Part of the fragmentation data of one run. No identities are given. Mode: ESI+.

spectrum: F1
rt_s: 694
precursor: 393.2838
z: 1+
mz: [376.2603, 375.2853, 374.2897, 309.1789, 308.1913]
intensity: [999, 760, 120, 102, 76]

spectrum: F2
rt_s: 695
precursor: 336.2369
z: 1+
mz: [318.2027, 291.1422, 319.1949, 280.2724, 278.2199, 196.1901, 264.2635, 304.2560, 252.2302, 301.2531, 266.1979, 308.2626, 290.2896, 230.2255, 218.0976, 281.1733, 235.1307, 248.2449, 195.1101, 194.2122, 224.1066, 138.1008, 217.1391, 206.1392, 220.1342, 149.1465, 133.1192, 233.2229]
intensity: [999, 544, 231, 216, 116, 109, 108, 102, 101, 89, 84, 79, 77, 63, 59, 57, 56, 55, 47, 47, 47, 46, 42, 39, 38, 37, 37, 37]

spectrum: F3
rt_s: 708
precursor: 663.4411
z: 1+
mz: [646.4272, 603.4583, 607.4401, 551.4547, 647.1115]
intensity: [999, 717, 202, 36, 31]

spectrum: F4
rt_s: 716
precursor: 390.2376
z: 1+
mz: [306.1598, 323.2367, 372.4371, 361.8773, 307.3781, 223.2118, 275.2316, 380.9252, 337.3056, 355.3495, 224.0818, 308.1249, 342.3543]
intensity: [999, 147, 127, 117, 103, 86, 61, 50, 46, 39, 38, 34, 31]

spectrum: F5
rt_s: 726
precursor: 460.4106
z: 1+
mz: [348.3223, 321.3255, 140.1512, 347.3621, 349.3389]
intensity: [999, 295, 102, 72, 39]

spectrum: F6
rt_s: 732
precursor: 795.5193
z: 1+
mz: [133.0856, 277.2155, 233.1894, 177.1116, 165.0906, 121.0643, 147.0801, 131.0699, 259.2048, 175.0963, 321.2416, 191.1063, 209.1166, 149.0957, 275.2361, 193.1218, 221.1379, 211.1324, 167.1062, 303.2316, 235.1325, 163.1116, 117.0904, 132.0654]
intensity: [999, 929, 526, 296, 209, 168, 162, 136, 100, 94, 88, 86, 80, 71, 50, 48, 48, 46, 45, 45, 44, 34, 33, 30]

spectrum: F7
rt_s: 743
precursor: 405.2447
mz: [303.1809, 170.1411, 375.2508, 291.1937, 169.1333, 321.1914, 155.1176, 135.0663, 219.1244, 220.1074]
intensity: [999, 858, 652, 393, 246, 112, 61, 46, 44, 33]

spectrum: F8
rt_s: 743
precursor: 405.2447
mz: [303.1652, 375.2462, 170.1215, 387.2715, 169.1396]
intensity: [999, 833, 204, 61, 59]

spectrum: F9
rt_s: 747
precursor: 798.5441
mz: [133.0857, 277.2157, 278.2189, 227.2002, 177.1117, 233.1896, 134.0889, 234.1929, 279.2220, 165.0906, 798.5471, 131.0700, 178.1152, 121.0644, 175.0962, 147.0801, 781.5212, 259.2052, 235.1960, 166.0941, 135.0899, 221.1379, 209.1172, 260.2083, 323.2575, 322.2447, 321.2422, 149.0956]
intensity: [999, 440, 411, 296, 292, 273, 250, 189, 166, 141, 140, 133, 105, 102, 97, 87, 72, 64, 62, 61, 60, 59, 56, 54, 54, 53, 52, 49]

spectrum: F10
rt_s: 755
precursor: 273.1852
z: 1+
mz: [255.2025, 217.2351, 149.0730, 189.1055, 177.1757, 215.1795, 203.1707, 163.1676, 245.2518, 231.1606, 135.1514, 151.0850, 229.1935, 199.0935]
intensity: [999, 205, 123, 83, 81, 63, 59, 57, 54, 52, 46, 39, 36, 32]

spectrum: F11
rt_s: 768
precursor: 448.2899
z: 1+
mz: [390.2529, 439.7795, 430.3535, 431.2975, 342.2387, 308.3221]
intensity: [999, 130, 101, 97, 31, 31]

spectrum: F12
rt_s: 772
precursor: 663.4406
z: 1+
mz: [133.0856, 277.2156, 233.1895, 177.1116, 165.0906, 121.0644, 495.2638, 321.2418, 551.3268, 209.1164, 147.0800, 603.4095, 491.2841, 259.2053, 131.0699, 221.1383, 191.1061, 175.0957, 149.0959, 211.1329, 303.2321, 167.1066]
intensity: [999, 798, 370, 311, 260, 187, 160, 150, 134, 130, 116, 110, 108, 78, 74, 68, 64, 58, 48, 47, 41, 34]

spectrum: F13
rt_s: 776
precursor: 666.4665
mz: [133.0856, 278.2187, 277.2157, 177.1116, 134.0888, 279.2218, 649.4414, 234.1928, 233.1898, 165.0905, 666.4694, 178.1153, 121.0643, 131.0700, 322.2450, 135.0897, 537.3163, 166.0937, 235.1965, 323.2469, 147.0800, 184.0725, 227.2006, 209.1166, 210.1204, 321.2415, 221.1377, 179.1163]
intensity: [999, 448, 437, 340, 308, 259, 241, 195, 193, 182, 148, 121, 118, 104, 97, 97, 88, 85, 83, 80, 79, 75, 65, 63, 60, 60, 58, 52]

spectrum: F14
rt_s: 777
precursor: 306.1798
mz: [306.1806, 213.2403, 222.1234, 91.0537, 212.2369, 223.1073, 92.0571, 214.2441]
intensity: [999, 189, 142, 106, 89, 72, 61, 16]

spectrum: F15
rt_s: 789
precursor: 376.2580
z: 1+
mz: [358.2947, 293.1805, 302.1808, 359.1847, 291.2903, 292.2175, 274.1558, 275.1561, 259.1259, 357.4230, 318.2678, 331.2269, 341.2062, 209.1233, 317.2306, 320.1606, 303.1895, 156.9651, 260.1060, 123.1409, 334.3577, 330.3084, 340.3088, 236.2433, 294.3213]
intensity: [999, 610, 362, 288, 280, 276, 185, 157, 107, 100, 92, 87, 78, 70, 68, 67, 66, 65, 56, 54, 47, 46, 46, 43, 41]

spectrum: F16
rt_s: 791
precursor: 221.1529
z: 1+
mz: [203.1068, 165.1488, 81.0549, 137.1529, 151.1833, 133.1241, 147.1506, 123.1372, 179.1884, 149.1457, 193.2325, 163.2017, 134.9452, 177.1356]
intensity: [999, 231, 186, 137, 133, 118, 85, 77, 77, 70, 69, 46, 41, 36]

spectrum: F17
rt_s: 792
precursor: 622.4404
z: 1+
mz: [133.0856, 233.1895, 234.1933, 278.2188, 277.2155, 121.0644, 279.2220, 184.0730, 165.0907, 235.1961, 134.0889, 147.0802, 148.0835, 90.0626, 177.1122, 149.0954, 122.0673, 166.0945, 91.0636, 209.1177, 178.1153, 566.2203, 135.0890, 327.7350, 388.3137, 158.9499, 156.1429, 437.2729]
intensity: [999, 610, 608, 524, 507, 485, 424, 322, 312, 293, 253, 219, 174, 171, 166, 140, 128, 122, 79, 77, 72, 66, 51, 44, 42, 42, 42, 40]

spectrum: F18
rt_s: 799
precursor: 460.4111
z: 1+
mz: [348.2803, 443.2926, 227.1551, 460.4060, 321.2455, 442.3092, 228.1733, 140.1057, 451.5369, 407.2273, 349.3087, 404.3280, 347.2871, 415.2921, 403.3350, 397.3655, 300.8351, 425.3648, 123.0842]
intensity: [999, 748, 485, 345, 269, 263, 126, 123, 104, 100, 95, 87, 78, 50, 45, 35, 33, 32, 30]

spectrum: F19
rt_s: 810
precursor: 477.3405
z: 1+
mz: [102.1273, 364.2570, 365.2576, 109.1011, 459.3402, 140.1431]
intensity: [999, 93, 41, 39, 37, 36]

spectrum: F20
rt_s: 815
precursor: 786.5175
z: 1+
mz: [769.5552, 227.1701, 768.9311, 726.4775]
intensity: [999, 220, 110, 42]

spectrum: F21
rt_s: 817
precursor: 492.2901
mz: [379.2739, 475.3114, 474.3832, 380.2768, 405.2595, 483.7558, 447.1847, 363.3239, 391.3380, 473.3518, 392.8979, 433.3136, 457.3893, 209.1918, 434.2648, 364.3768, 390.3326, 432.1945, 362.2444, 476.1744, 341.1006, 337.4046, 447.7971]
intensity: [999, 726, 436, 405, 269, 266, 251, 166, 153, 100, 84, 82, 70, 64, 64, 63, 49, 42, 41, 34, 33, 33, 31]

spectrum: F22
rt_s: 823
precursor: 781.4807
mz: [764.5639, 763.5372, 390.2957, 745.5643, 751.3954, 721.4698, 772.8498, 679.6334, 391.2596, 575.3379, 675.5874, 653.6401, 684.8576, 485.5449, 687.5324, 676.6372, 305.1729, 549.4325, 756.2961, 695.5186, 544.3688, 752.2646, 722.5132, 455.2444, 746.6958, 702.2909, 307.3065, 525.4102]
intensity: [999, 918, 867, 117, 107, 98, 91, 73, 67, 62, 61, 59, 56, 55, 52, 52, 48, 48, 46, 44, 44, 43, 43, 42, 42, 41, 41, 41]

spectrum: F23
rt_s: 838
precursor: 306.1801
mz: [223.1139, 222.1358, 288.2220, 184.1456, 183.1367, 289.2296, 250.2712, 213.2552, 166.1712, 165.1438, 271.2352, 127.0633, 278.2707, 196.0753, 246.2362, 177.1555, 260.1034, 214.1161, 122.0957, 264.3195]
intensity: [999, 580, 511, 395, 291, 222, 147, 124, 95, 94, 76, 55, 54, 42, 38, 36, 35, 34, 32, 32]

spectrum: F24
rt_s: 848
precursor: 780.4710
mz: [763.5922, 762.6339, 687.6458, 390.2683, 745.5932, 722.3708, 744.8771, 720.5742, 772.1473, 675.5943, 719.5008]
intensity: [999, 144, 104, 69, 53, 52, 50, 40, 36, 32, 31]

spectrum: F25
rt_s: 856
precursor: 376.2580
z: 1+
mz: [358.3197, 293.1670, 359.2912, 291.1308, 302.2755, 274.2627, 275.2913, 292.1991, 318.2895, 357.3954, 319.2366, 259.2617, 260.1780, 341.3066, 320.2614, 209.1879, 331.3275, 317.2093, 123.1457, 157.2025, 330.2468, 348.3155, 294.1999, 313.1278, 149.1191]
intensity: [999, 386, 295, 275, 253, 188, 164, 159, 110, 99, 94, 76, 75, 73, 73, 70, 58, 57, 45, 45, 45, 44, 39, 34, 33]

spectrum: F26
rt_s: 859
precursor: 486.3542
mz: [133.0854, 165.0904, 315.1783, 116.1068, 271.1537, 121.0644, 291.2310, 209.1177, 133.1002, 348.7919, 286.1688, 483.4761, 433.0321, 185.1199, 319.3018]
intensity: [999, 906, 838, 603, 488, 480, 349, 333, 239, 231, 206, 198, 186, 179, 171]

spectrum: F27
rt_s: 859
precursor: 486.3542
mz: [441.2762, 399.2664, 469.3960, 360.3160, 315.1561, 477.7380, 468.3708, 423.3549, 359.2611, 357.2542, 292.2939, 374.2883, 335.2606, 427.4712, 133.1252, 442.1023, 323.3215, 451.3863, 428.4373, 383.4066, 291.1294, 134.1630, 336.3819, 417.4229, 347.3896, 373.3978, 223.2022, 411.2836]
intensity: [999, 929, 533, 528, 450, 336, 312, 183, 175, 149, 143, 143, 109, 106, 99, 95, 94, 92, 72, 69, 65, 60, 60, 56, 54, 54, 47, 46]

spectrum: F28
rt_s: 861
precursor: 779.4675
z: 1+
mz: [762.6183, 770.6240, 679.4788, 761.6026, 716.3076, 594.5724, 719.5372, 677.4142, 744.5567, 750.0966, 747.7963, 743.6469, 361.7698, 255.2510, 651.5111, 663.5877, 665.2151, 353.3922, 721.7122, 540.7521, 681.6254, 635.5967, 680.3432, 518.3127, 270.8190, 760.8221, 730.5168, 286.8550]
intensity: [999, 539, 505, 323, 273, 229, 191, 172, 118, 118, 115, 113, 107, 105, 102, 98, 93, 92, 92, 90, 89, 84, 79, 77, 76, 75, 75, 71]

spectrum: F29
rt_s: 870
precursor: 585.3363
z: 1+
mz: [371.2416, 216.0958, 568.3362, 567.3584, 298.2677, 538.4603, 453.3588, 159.1085, 527.4300, 255.1372, 397.3100, 549.4008, 331.1624, 509.3328, 518.1113, 525.4498, 576.7245, 416.3303, 553.4805, 555.3185, 473.4294]
intensity: [999, 962, 280, 149, 127, 118, 91, 73, 57, 55, 49, 49, 47, 42, 40, 40, 35, 35, 34, 33, 32]

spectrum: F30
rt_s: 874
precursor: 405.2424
mz: [303.1808, 375.2507, 170.1411, 169.1332, 291.1937, 321.1912]
intensity: [999, 581, 446, 101, 101, 82]

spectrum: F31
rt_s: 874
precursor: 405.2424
mz: [303.1642, 375.2270, 170.1227, 387.2687, 169.1719]
intensity: [999, 817, 175, 69, 47]

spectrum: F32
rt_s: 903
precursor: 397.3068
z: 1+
mz: [271.1646, 379.3318, 355.2727, 275.1839, 351.3397, 361.3170, 337.3153, 309.2874, 149.0372, 291.3271, 380.2693, 341.1324]
intensity: [999, 419, 184, 128, 116, 71, 62, 53, 51, 47, 39, 39]

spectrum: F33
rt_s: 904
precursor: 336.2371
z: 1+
mz: [319.3060, 301.3488, 318.3116, 280.2603, 240.2603, 254.2544, 212.2082]
intensity: [999, 396, 124, 52, 48, 44, 39]

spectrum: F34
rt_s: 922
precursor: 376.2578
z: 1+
mz: [358.3047, 293.1571, 291.2578, 359.2281, 274.1253, 292.2142, 275.3224, 256.2555, 259.2367, 302.2744, 318.3070, 357.3539, 320.2276, 255.1740, 209.1665, 319.2026, 341.2789, 317.3152, 331.2962, 260.2168, 330.2958, 235.2757, 316.3155, 315.2061, 97.0852, 340.1572, 313.2892, 257.1776]
intensity: [999, 475, 415, 355, 297, 291, 211, 186, 158, 151, 139, 112, 95, 83, 83, 78, 77, 71, 64, 53, 53, 49, 48, 45, 42, 42, 40, 38]

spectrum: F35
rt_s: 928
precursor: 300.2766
mz: [300.2764, 140.1431, 263.7325, 239.2360, 264.2342, 291.7648, 141.1465]
intensity: [999, 403, 178, 54, 35, 16, 12]

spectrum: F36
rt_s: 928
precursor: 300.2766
mz: [140.0725, 263.8568, 282.2474, 283.1957, 244.1461, 141.1375, 217.0447, 265.3115, 245.1459, 247.3103, 230.8389, 254.1575, 268.2343]
intensity: [999, 618, 558, 506, 108, 93, 79, 55, 45, 43, 36, 34, 31]

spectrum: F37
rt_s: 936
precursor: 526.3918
mz: [509.3799, 385.2893, 227.1946, 508.4976, 517.8983]
intensity: [999, 653, 170, 154, 45]

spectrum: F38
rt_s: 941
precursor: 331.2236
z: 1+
mz: [261.1354, 313.2770, 303.2516, 149.0721, 209.2200, 275.1661, 203.2279, 191.2357, 229.2259]
intensity: [999, 204, 72, 59, 51, 47, 35, 35, 35]

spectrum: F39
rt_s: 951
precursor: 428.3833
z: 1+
mz: [165.0907, 121.0644, 271.1533, 314.1787, 133.0856, 341.1657, 209.1168, 313.1757, 277.2157, 233.1894, 147.0802, 340.1642, 93.0692, 177.1114, 109.1026, 95.0843, 123.1171, 155.1604, 397.2283, 196.8248, 272.1153, 271.1104, 229.1299, 364.1545, 425.2798, 123.0512]
intensity: [999, 856, 671, 423, 297, 249, 211, 192, 163, 150, 98, 85, 65, 63, 56, 54, 47, 47, 46, 45, 43, 40, 39, 39, 38, 37]

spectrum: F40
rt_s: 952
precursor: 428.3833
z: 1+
mz: [299.1190, 411.3084, 271.1474, 383.3268, 410.3768, 341.1384, 393.4069, 365.3836, 370.4017, 392.4636, 316.3125, 382.6818, 368.3355, 299.9290, 419.7537, 372.3071, 397.3041, 315.3022, 352.3841, 371.3169, 319.0562]
intensity: [999, 979, 970, 476, 407, 148, 117, 109, 75, 73, 60, 58, 50, 44, 43, 40, 35, 34, 34, 32, 32]

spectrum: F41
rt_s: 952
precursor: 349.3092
mz: [349.3067, 109.1008, 123.1165, 151.1478, 137.1324, 111.1164, 125.0957, 149.1321, 95.0850, 331.2990, 331.2630, 97.0643, 123.0802, 191.1791, 149.0593, 165.1630, 97.1008, 121.1009, 119.0852, 127.1114, 125.1322, 163.1478, 107.0853, 177.1636, 237.1450, 135.1164, 139.1117, 133.1010]
intensity: [999, 200, 144, 105, 88, 86, 79, 78, 69, 68, 66, 65, 64, 57, 52, 49, 44, 42, 37, 34, 34, 34, 33, 32, 31, 30, 27, 26]

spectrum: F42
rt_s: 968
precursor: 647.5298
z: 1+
mz: [535.4354, 508.4179, 600.5914, 629.4885, 563.4082, 526.5354, 630.4996, 545.4407, 547.6045, 460.5375, 534.6039, 536.4777, 396.2766, 564.5497, 140.1445, 591.6053]
intensity: [999, 664, 367, 242, 209, 92, 87, 86, 78, 56, 53, 45, 40, 33, 31, 30]

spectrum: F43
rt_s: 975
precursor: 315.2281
mz: [297.2385, 117.0940, 259.1847, 298.3217, 149.0635, 193.2206, 231.2537, 287.2523, 257.2166, 177.2202, 241.1810, 165.1687, 133.1309, 245.2278, 203.1115, 209.2338, 273.2113, 258.2954, 279.2669, 189.2014, 175.1222, 217.2395, 271.2756, 135.0714, 187.2002, 121.1598, 200.9262, 227.2259]
intensity: [999, 902, 431, 407, 279, 202, 196, 174, 162, 155, 147, 144, 139, 135, 120, 117, 112, 110, 106, 99, 95, 93, 92, 87, 71, 69, 68, 63]

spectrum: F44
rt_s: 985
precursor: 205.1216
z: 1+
mz: [149.0113, 135.1707, 177.2061, 163.2039, 187.1518]
intensity: [999, 325, 220, 153, 134]

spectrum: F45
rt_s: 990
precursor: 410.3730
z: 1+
mz: [392.3118, 393.3782, 350.2932, 352.3213, 374.3565, 391.3430, 288.1936, 365.3860, 298.1797, 354.3690, 364.3282, 250.1561, 351.3174, 210.1815, 353.2357, 375.4388, 312.3576, 378.2961, 363.3368]
intensity: [999, 306, 293, 285, 97, 84, 78, 70, 67, 64, 56, 51, 45, 43, 42, 41, 39, 39, 31]

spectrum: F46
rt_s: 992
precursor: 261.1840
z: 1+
mz: [243.2038, 191.1218, 177.1010, 205.1190, 149.0828, 107.1415, 203.1805, 135.1100, 163.1829, 217.1520, 175.2223, 233.1972, 201.0064, 187.0989, 123.1333, 151.1051, 165.1165, 219.1836, 189.1120, 215.2310, 121.1257, 173.1577, 109.1497]
intensity: [999, 706, 671, 371, 328, 226, 225, 167, 143, 131, 113, 104, 92, 84, 83, 76, 69, 67, 65, 65, 55, 54, 41]

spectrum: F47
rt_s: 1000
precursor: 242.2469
mz: [224.2286, 225.2016, 207.2521, 206.1844, 189.1898, 200.2219, 97.1171, 143.0774, 140.1249, 182.9748, 184.1889, 187.1465, 158.1817]
intensity: [999, 623, 404, 252, 228, 89, 62, 60, 60, 52, 48, 38, 32]

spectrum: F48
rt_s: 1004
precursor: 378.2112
mz: [360.2927, 123.1172, 109.1012, 350.3427, 231.2399, 232.9731, 304.2350, 369.8428, 114.1313]
intensity: [999, 606, 577, 496, 444, 402, 387, 375, 348]

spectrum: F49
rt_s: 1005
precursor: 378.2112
mz: [360.2938, 361.2248, 332.1949, 294.2158, 99.0425, 123.1116, 320.2627, 322.1882, 193.2125, 342.4095, 343.2731, 350.3505, 88.0928, 333.2383, 305.1393, 318.2614, 252.0277, 111.1030, 115.0983, 359.3627, 248.1514, 157.0569, 95.1078, 346.3832, 304.1608, 266.2010, 100.9720, 113.0210]
intensity: [999, 556, 173, 154, 153, 131, 118, 107, 102, 99, 96, 95, 94, 92, 85, 76, 75, 75, 74, 73, 72, 68, 67, 66, 64, 62, 61, 56]

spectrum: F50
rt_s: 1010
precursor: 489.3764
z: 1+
mz: [105.0694, 489.3776, 377.2526, 140.1067, 223.1297, 335.2544, 119.0488, 474.3542, 362.2283]
intensity: [999, 806, 691, 157, 150, 111, 104, 36, 33]

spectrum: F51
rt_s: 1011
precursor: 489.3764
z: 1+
mz: [377.2507, 383.1754, 293.0820, 471.3080, 369.2722, 489.3775, 472.3354, 105.0649, 265.0866, 229.0480, 119.0791, 433.2442, 247.1374, 474.4191, 209.1647, 233.1512, 335.3431, 255.2926, 480.7352, 367.1864, 453.2584, 443.3127, 404.4135, 157.0398, 417.3096, 231.1301, 185.1217]
intensity: [999, 465, 404, 339, 336, 320, 185, 167, 158, 156, 121, 121, 111, 84, 84, 74, 68, 67, 54, 43, 42, 40, 40, 37, 37, 35, 35]

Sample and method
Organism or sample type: Homo sapiens
Acquired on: LTQ Orbitrap Velos
Time: 0 h
Method: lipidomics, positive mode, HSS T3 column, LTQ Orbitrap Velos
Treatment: mock infection
Material: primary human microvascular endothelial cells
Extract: MPLEx chloroform phase (lipids)
Data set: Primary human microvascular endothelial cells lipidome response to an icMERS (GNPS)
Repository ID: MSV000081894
